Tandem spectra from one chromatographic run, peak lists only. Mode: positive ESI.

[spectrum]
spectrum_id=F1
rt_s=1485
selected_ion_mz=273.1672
273.1662=100;205.0409=4;200.0951=5;198.1266=5;191.0031=5
176.9820=4;172.0739=5;162.9962=6;160.0726=4;159.0672=24
143.0731=5;131.9606=6;117.0564=4;115.0521=5

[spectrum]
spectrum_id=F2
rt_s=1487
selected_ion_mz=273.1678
273.1664=100;190.0748=4;185.0724=4;173.0798=5;172.0738=16
169.0889=3;161.0732=5;160.0690=6;159.0668=13;153.0943=7
95.0845=5;82.0772=6;81.0710=6;68.0114=3

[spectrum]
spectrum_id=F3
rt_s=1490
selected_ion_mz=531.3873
531.3862=100;529.4414=5;261.1389=5;239.1689=5;226.9500=6
225.1437=5;222.1232=6;210.1096=4;187.1332=4;176.1539=4
174.1293=4;158.9663=6;101.0717=6;90.9762=11

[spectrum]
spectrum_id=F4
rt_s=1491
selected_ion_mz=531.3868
531.3877=100;529.4644=9;460.3861=6;346.2462=5;279.1237=7
239.0674=6;212.1425=7;203.0816=6;203.0301=9;158.9660=6
158.0947=6;156.9569=7;134.0904=6;90.9755=6

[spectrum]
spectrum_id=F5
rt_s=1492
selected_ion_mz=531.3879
531.3860=100;312.2715=6;282.1292=5;278.1931=7;265.9605=6
265.1817=6;236.1379=8;226.9534=7;211.1347=5;192.0799=5
170.0992=6;146.0967=12;95.0899=6;90.9774=23

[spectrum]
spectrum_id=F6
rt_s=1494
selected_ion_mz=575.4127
575.4139=100;573.5207=25;530.1889=10;350.2584=8;327.1414=10
241.1844=9;224.1406=11;215.1270=8;189.0763=8;176.0636=8
132.0883=8;109.0878=8;90.9799=12;81.0691=9

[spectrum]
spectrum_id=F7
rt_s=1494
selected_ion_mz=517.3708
517.3708=100;444.2449=10;364.2955=13;339.2969=12;315.1893=11
300.1664=12;256.2069=15;251.1692=11;244.2025=15;225.1159=12
199.1343=19;189.1023=27;185.1190=16;171.1040=11

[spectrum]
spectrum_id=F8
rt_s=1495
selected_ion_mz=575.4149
575.4127=100;573.5264=10;448.3993=6;446.1234=6;421.2518=6
364.3032=7;355.2179=7;352.2914=6;312.2664=6;303.1686=6
242.1881=7;239.1635=6;199.1348=7;171.1125=6

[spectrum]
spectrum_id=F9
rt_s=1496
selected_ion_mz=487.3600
487.3606=100;389.3045=4;331.2246=4;276.1808=4;194.1158=11
185.9813=4;174.1293=5;165.1115=6;150.0895=4;148.1109=4
106.0675=6;90.9759=5;81.0178=10;80.9539=4

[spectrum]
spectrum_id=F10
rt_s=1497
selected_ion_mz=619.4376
619.4370=100;617.5905=16;617.5646=9;532.4876=6;406.3460=7
340.3008=7;281.2130=10;268.1140=6;226.9513=9;212.1404=6
210.1202=6;156.0968=9;129.0659=7;101.0696=9

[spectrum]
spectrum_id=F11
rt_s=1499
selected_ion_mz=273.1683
273.1681=100;258.1263=5;179.1108=5;172.0756=11;169.0873=5
160.0732=6;159.0682=24;150.0534=10;144.0784=7;137.0059=6
130.0664=6;125.0975=7;109.0651=10;103.0569=7

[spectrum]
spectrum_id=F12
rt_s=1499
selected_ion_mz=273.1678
273.1670=100;259.1398=4;244.1086=5;218.9894=5;176.9838=4
172.9874=6;172.0781=8;159.0676=12;146.0580=4;130.0655=6
106.0342=6;64.9266=3;62.9285=5;58.0659=4

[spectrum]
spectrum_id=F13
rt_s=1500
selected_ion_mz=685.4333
685.4321=100;683.6206=3;458.3463=2;401.2982=2;319.2279=2
268.0319=2;226.9529=3;171.1069=2;147.1079=2;105.0165=2
101.0692=4;91.9788=2;90.9777=3;79.0531=2

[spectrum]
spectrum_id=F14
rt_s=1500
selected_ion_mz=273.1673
273.1672=100;219.1039=6;186.0908=4;176.9803=7;172.9871=7
172.0756=23;159.0697=30;157.0644=4;145.0253=7;144.0437=6
130.0653=12;123.0793=4;121.9708=4;62.9292=4

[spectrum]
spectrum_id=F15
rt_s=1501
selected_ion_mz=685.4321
685.4318=100;679.4662=1;545.3725=1;500.4251=1;444.3724=1
364.2983=1;320.2454=1;289.1613=1;264.1773=1;226.9494=1
223.0672=1;171.1043=2;134.0971=2;80.9480=2

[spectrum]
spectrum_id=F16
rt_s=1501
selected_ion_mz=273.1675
273.1678=100;172.9889=3;172.0750=11;169.0869=4;166.9905=4
165.1060=6;159.0673=14;146.0585=5;144.0798=6;130.0682=14
120.0440=3;110.1089=10;103.0119=5;62.9295=4

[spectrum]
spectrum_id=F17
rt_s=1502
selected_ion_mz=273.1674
273.1689=100;216.1336=10;205.0782=6;190.9972=6;186.0843=9
174.1254=5;174.0917=5;172.0797=14;159.0674=18;143.0733=6
131.0694=6;103.0136=5;101.0639=5;97.1029=7

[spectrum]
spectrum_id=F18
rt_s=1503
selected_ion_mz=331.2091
331.2104=100;315.1837=8;298.1425=6;231.8578=6;209.1217=5
198.1234=4;195.1209=4;174.1281=3;172.1124=3;172.0979=6
158.0970=10;123.0813=8;119.0745=12

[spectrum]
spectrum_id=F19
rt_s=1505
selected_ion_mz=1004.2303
1004.2346=100;433.0807=8;430.9151=12;356.0734=10;299.0828=10
283.0485=10;282.0536=13;267.9977=10;265.0178=9;149.0458=11
147.0659=18;134.0555=9;117.0929=9;74.0472=11

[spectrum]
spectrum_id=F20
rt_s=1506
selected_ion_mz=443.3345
443.3329=100;441.3148=5;355.2177=5;355.1860=5;289.0423=6
273.1242=6;246.1306=6;187.0842=5;160.1122=5;118.0776=6
90.9762=10;69.0715=8;60.0796=7;59.0596=6

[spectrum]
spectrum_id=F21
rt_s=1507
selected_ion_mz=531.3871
531.3875=100;305.2055=6;305.1589=4;304.2101=5;293.2164=5
259.1400=6;248.1455=5;225.1440=5;217.0900=5;210.1254=6
188.1421=5;158.9654=5;90.9764=16;67.0541=8

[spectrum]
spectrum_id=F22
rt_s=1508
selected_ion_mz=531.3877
531.3856=100;491.3318=5;435.3800=5;336.2726=5;278.1847=5
250.1250=7;210.1210=7;185.0744=6;158.9649=7;140.1435=5
132.9871=8;101.0731=7;90.9758=6;60.0567=8

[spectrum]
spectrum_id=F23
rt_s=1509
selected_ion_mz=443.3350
443.3342=100;429.3230=2;403.2493=4;355.1120=2;275.1088=3
272.1992=3;220.1120=4;190.0684=3;170.9645=5;161.0180=2
135.1171=4;126.0923=4;116.0507=5;105.0693=3

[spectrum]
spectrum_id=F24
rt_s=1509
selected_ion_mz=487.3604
487.3616=100;279.1580=5;224.1453=5;216.9217=6;194.1156=10
166.1206=6;165.1101=6;164.1031=6;156.9561=8;148.9879=6
129.0650=5;101.0710=6;90.9765=17;81.0199=8

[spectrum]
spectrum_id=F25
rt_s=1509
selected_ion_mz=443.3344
443.3340=100;247.1371=6;204.1768=6;189.1017=5;173.1151=5
171.1183=7;152.0789=4;149.0199=5;141.0710=6;134.0937=10
98.9271=6;90.9771=4

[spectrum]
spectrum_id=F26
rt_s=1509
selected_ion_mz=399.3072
399.3067=100;369.1999=5;226.9513=6;225.1444=5;198.1271=4
192.0969=6;165.1121=6;129.9864=5;90.9775=11;82.0217=3
81.0243=6;81.0170=5;71.9892=4;57.0682=5

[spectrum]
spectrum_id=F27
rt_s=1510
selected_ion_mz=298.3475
298.3474=100;225.1139=10;225.0739=8;211.0599=7;184.0739=7
172.0739=11;160.9688=8;123.0410=11;92.9797=9;74.0954=17
58.0645=8;57.0728=10;55.0558=13;46.0693=7

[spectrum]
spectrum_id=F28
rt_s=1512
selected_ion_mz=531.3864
531.3865=100;458.2760=8;428.3325=6;326.9540=6;277.1660=6
224.9442=7;224.1404=6;194.0278=6;158.9612=6;134.0953=6
99.0800=6;91.0552=7;90.9758=6;57.0681=6

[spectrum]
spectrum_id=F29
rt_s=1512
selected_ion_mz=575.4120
575.4111=100;573.5219=9;356.2045=5;302.8959=5;264.1440=6
240.1760=5;199.1303=5;193.0836=5;174.1250=12;147.0065=8
143.0751=5;133.0956=6;124.9396=5;90.9771=5

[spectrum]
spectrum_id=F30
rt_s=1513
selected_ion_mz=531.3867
531.3863=100;489.4073=4;363.2831=3;360.2666=4;307.2264=3
277.1711=4;246.2197=3;195.0309=4;159.9644=4;158.9625=11
120.9898=4;119.0739=5;119.0532=3;90.9769=4

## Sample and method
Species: Pseudomonas aeruginosa
MS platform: timsTOF Pro
Preparation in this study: Cell pellets extracted in methanol with internal standards, dried, resuspended in 50% acetonitrile with 0.1% formic acid; reversed-phase C18 UHPLC on a Bruker timsTOF Pro, ESI positive.
Material: bacterial cell pellet
Medium: LB medium
Strain: isolate ZG302383
Extract: methanol
Time: grown to OD600 about 2
Method: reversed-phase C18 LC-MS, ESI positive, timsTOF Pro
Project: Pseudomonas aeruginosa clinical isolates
